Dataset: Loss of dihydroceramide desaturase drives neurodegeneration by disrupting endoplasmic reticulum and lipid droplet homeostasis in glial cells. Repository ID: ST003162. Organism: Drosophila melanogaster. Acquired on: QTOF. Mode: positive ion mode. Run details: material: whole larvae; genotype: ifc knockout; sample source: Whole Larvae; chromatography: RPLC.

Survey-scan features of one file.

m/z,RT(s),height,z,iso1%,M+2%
328.321,317,1.7e4,1,25,-
522.356,318,6.5e4,1,30,6
426.359,320,5.7e5,1,28,4
454.293,334,1.3e5,1,22,4
480.309,338,1.5e4,1,27,7
522.356,344,1.8e5,1,29,6
386.290,361,2.6e4,1,22,5
408.272,362,1.9e4,1,23,4
439.390,363,3.6e4,1,30,5
480.309,364,5.6e4,1,26,5
572.395,369,2.6e4,1,37,10
502.317,369,7.8e4,1,30,6
586.410,369,4.1e4,1,38,9
485.290,369,3.6e4,1,32,7
558.379,369,1.2e4,-,-,-
529.327,370,1.6e4,1,36,7
412.306,396,2.3e4,1,25,6
434.288,396,1.4e4,1,27,6
428.374,430,1.5e5,1,26,4
511.318,441,2.4e4,1,28,9
489.336,442,1.5e4,1,34,12
239.225,459,9.0e3,-,-,-
524.371,463,1.1e4,1,38,8
681.343,469,1.2e4,1,37,13
654.332,469,8.0e4,1,35,8
724.410,469,1.6e4,1,48,11
738.426,470,4.4e4,1,42,10
637.305,470,2.3e4,1,37,8
659.287,470,1.0e4,1,35,12
239.225,491,9.5e3,-,-,-
282.279,517,1.2e4,1,21,-
554.176,562,1.0e4,1,55,36
456.405,576,3.6e4,1,32,6
1598.554,634,1.7e4,2,149,-
1598.303,634,9.3e3,2,255,-
747.593,675,4.2e4,1,42,13
376.342,675,1.8e4,1,26,-
85.101,675,1.2e4,-,-,-
742.637,675,4.3e4,1,41,10
381.298,675,3.0e4,-,-,-
